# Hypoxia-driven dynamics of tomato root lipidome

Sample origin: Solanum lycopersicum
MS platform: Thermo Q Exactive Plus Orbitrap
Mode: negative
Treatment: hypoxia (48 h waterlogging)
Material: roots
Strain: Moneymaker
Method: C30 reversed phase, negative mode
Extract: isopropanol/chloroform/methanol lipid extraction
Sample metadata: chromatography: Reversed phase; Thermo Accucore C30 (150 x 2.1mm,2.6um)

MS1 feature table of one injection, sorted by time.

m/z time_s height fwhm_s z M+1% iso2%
131.9144 8 4.7e5 4 - - -
118.9255 9 1.8e5 44 - - -
100.9245 10 4.7e5 2 - - -
144.8653 10 8.4e4 11 - - -
115.8786 10 8.0e4 10 - - -
115.9154 10 7.9e4 11 - - -
131.9144 11 4.3e5 17 - - -
158.9772 11 8.0e4 5 - - -
146.9375 12 1.2e5 22 - - -
115.9595 14 7.5e4 4 1 12 -
117.9350 17 3.4e5 5 - - -
134.8934 18 3.3e5 7 - - -
117.9177 18 3.1e5 6 - - -
101.9400 18 3.2e5 17 - - -
115.9154 18 7.5e4 10 - - -
158.9772 19 6.8e4 33 - - -
115.9153 21 6.9e4 11 - - -
144.8665 22 7.3e4 6 - - -
115.8796 22 6.9e4 7 - - -
100.9245 24 3.8e5 7 - - -
115.8787 27 6.7e4 5 - - -
113.0230 28 6.2e4 3 - - -
100.9245 29 3.6e5 2 - - -
142.9278 29 5.5e5 12 - - -
113.9249 29 4.7e5 4 - - -
117.9350 29 3.1e5 3 - - -
117.9177 29 2.8e5 9 - - -
130.9277 29 1.5e5 19 - - -
144.9166 29 8.7e4 9 - - -
115.9155 29 7.7e4 11 - - -
144.9784 29 6.8e4 2 1 10 -
115.9598 29 6.5e4 4 - - -
100.9245 30 3.3e5 4 - - -
131.9144 30 3.2e5 3 - - -
190.9276 30 3.1e5 6 - - -
115.9153 32 6.5e4 12 - - -
131.9144 33 3.4e5 3 - - -
134.8937 33 2.6e5 2 - - -
144.9782 33 6.6e4 8 1 13 -
117.9177 34 2.5e5 5 - - -
134.9205 35 8.4e4 4 - - -
190.9276 36 2.9e5 7 - - -
144.9794 37 6.7e4 4 - - -
115.9602 37 6.2e4 4 - - -
117.9350 38 2.9e5 17 - - -
113.0230 38 6.2e4 3 - - -
117.9273 38 5.7e5 21 - - -
113.9249 38 4.6e5 12 - - -
134.8934 38 3.1e5 6 - - -
117.9177 38 2.6e5 7 - - -
131.9144 39 3.2e5 1 - - -
131.9144 40 2.8e5 2 - - -
115.9154 40 6.6e4 16 - - -
131.9144 43 3.3e5 6 - - -
190.9276 43 3.1e5 9 - - -
342.8550 43 1.3e5 39 - - -
148.9177 43 1.2e5 13 - - -
341.8573 43 1.0e5 41 - - -
146.9222 44 1.8e5 41 - - -
100.9245 49 3.5e5 9 - - -
101.9400 49 2.1e5 3 - - -
142.9278 49 5.7e5 4 - - -
113.9249 49 4.6e5 11 - - -
131.9144 49 3.8e5 6 - - -
117.9177 49 2.6e5 7 - - -
101.9227 49 1.1e5 15 - - -
322.7976 49 7.6e4 1 - - -
293.8698 49 7.4e4 1 - - -
165.8934 50 3.4e5 2 - - -
135.8936 50 3.4e5 2 - - -
181.8885 50 2.8e5 2 - - -
137.8906 50 9.2e4 2 - - -
175.8653 50 6.5e4 7 - - -
365.0183 51 2.9e5 6 - - -
112.9798 51 2.5e5 5 - - -
332.9922 51 2.1e5 7 - - -
261.9143 51 1.6e5 13 - - -
183.8971 51 1.5e5 10 - - -
132.8667 51 1.4e5 13 - - -
393.0499 51 1.4e5 13 - - -
260.9164 51 1.2e5 11 - - -
112.9784 51 1.2e5 7 - - -
251.8853 51 1.0e5 7 - - -
305.0129 51 7.3e4 7 - - -
112.9907 51 7.2e4 8 - - -
337.0779 53 5.8e5 6 - - -
250.0568 53 5.6e5 10 1 14 -
358.1300 53 5.2e5 13 1 20 -
108.9006 53 5.1e5 6 - - -
481.1120 53 4.9e5 8 - - -
348.0541 53 4.7e5 6 - - -
449.1456 53 4.6e5 11 1 23 -
316.9480 53 4.3e5 5 - - -
131.0337 53 4.2e5 11 - - -
254.9057 53 4.1e5 6 - - -
228.9027 53 4.0e5 7 - - -
242.0248 53 4.0e5 8 - - -
111.0074 53 3.9e5 11 - - -
156.9800 53 3.4e5 26 - - -
318.0903 53 3.3e5 6 1 29 29
322.8932 53 2.9e5 6 - - -
439.1168 53 2.8e5 6 - - -
120.9263 53 2.8e5 6 - - -
110.8975 53 2.8e5 6 - - -
228.9933 53 2.7e5 10 - - -
401.1092 53 2.7e5 8 - - -
152.9950 53 2.6e5 11 - - -
150.8862 53 2.6e5 7 - - -
261.1343 53 2.6e5 13 - - -
379.1251 53 2.4e5 11 - - -
364.0960 53 2.4e5 6 - - -
237.0251 53 2.3e5 8 - - -
189.0034 53 2.2e5 8 - - -
160.9146 53 2.2e5 6 - - -
160.9728 53 2.1e5 26 - - -
325.0931 53 2.1e5 8 - - -
248.0928 53 2.1e5 10 - - -
623.2398 53 2.1e5 11 - - -
152.8828 53 2.0e5 6 - - -
474.1771 53 2.0e5 10 - - -
186.9174 53 2.0e5 6 - - -
256.9029 53 1.9e5 6 - - -
350.0509 53 1.9e5 6 - - -
423.0911 53 1.8e5 14 - - -
257.0890 53 1.8e5 8 - - -
117.0179 53 1.7e5 16 - - -
385.1143 53 1.7e5 8 - - -
129.9617 53 1.7e5 13 - - -
431.1927 53 1.6e5 10 - - -
246.8738 53 1.5e5 6 - - -
157.0497 53 1.5e5 14 - - -
127.0364 53 1.5e5 8 - - -
197.0278 53 1.5e5 10 - - -
115.0022 53 1.3e5 10 - - -
200.0195 53 1.3e5 10 - - -
669.2463 53 1.3e5 11 1 47 -
417.0619 53 1.3e5 6 - - -
319.0590 53 1.3e5 6 - - -
314.8616 53 1.2e5 7 - - -
265.0567 53 1.2e5 8 - - -
221.0299 53 1.2e5 8 - - -
215.0325 53 1.1e5 6 - - -
270.8796 53 1.0e5 6 - - -
144.0291 53 1.0e5 11 - - -
213.9633 53 9.7e4 8 - - -
513.1188 53 9.5e4 5 - - -
565.1927 53 8.9e4 8 - - -
295.0248 53 8.8e4 8 - - -
304.8325 53 8.6e4 7 - - -
371.0985 53 7.8e4 6 - - -
129.9745 53 7.1e4 6 - - -
641.2511 53 6.7e4 8 - - -
165.0184 53 6.5e4 8 - - -
130.9565 54 5.4e5 13 - - -
327.1218 54 3.0e5 10 - - -
332.9221 54 2.8e5 6 - - -
186.1128 54 2.5e5 11 - - -
112.9810 54 2.4e5 16 - - -
299.0904 54 1.8e5 6 - - -
309.1194 54 1.8e5 11 - - -
329.0875 54 1.6e5 13 - - -
112.0027 54 1.6e5 13 - - -
357.1198 54 1.5e5 10 - - -
469.1936 54 1.5e5 11 - - -
226.0120 54 1.4e5 6 - - -
333.1933 54 1.2e5 16 - - -
112.9884 54 1.1e5 86 - - -
225.0613 54 1.1e5 11 - - -
255.0912 54 9.2e4 10 - - -
347.0899 54 9.1e4 6 - - -
134.8638 54 8.3e4 9 - - -
348.8959 54 8.2e4 6 - - -
383.1481 54 7.2e4 8 - - -
161.0082 54 6.3e4 8 - - -
297.1112 54 6.1e4 6 - - -
280.9085 56 1.4e5 8 - - -
337.1508 58 4.4e5 11 - - -
218.0303 58 2.5e5 11 - - -
410.0752 58 1.6e5 10 - - -
172.0606 58 1.1e5 11 - - -
321.1461 58 7.8e4 10 - - -
189.0761 58 7.7e4 10 - - -
203.1283 59 5.8e5 8 - - -
228.1602 59 5.5e5 8 - - -
151.0390 59 5.4e5 11 - - -
147.0652 59 4.8e5 13 - - -
239.0924 59 4.1e5 8 - - -
227.0922 59 4.1e5 13 - - -
249.0615 59 3.9e5 13 - - -
181.0498 59 3.8e5 11 - - -
232.0825 59 3.8e5 11 - - -
217.1078 59 3.6e5 8 - - -
154.0135 59 2.8e5 13 - - -
167.0341 59 2.5e5 8 - - -
149.0233 59 2.4e5 10 - - -
214.1445 59 2.2e5 11 - - -
161.0810 59 2.1e5 8 - - -
113.0224 59 2.1e5 13 - - -
177.0185 59 2.0e5 10 - - -
215.0921 59 2.0e5 13 - - -
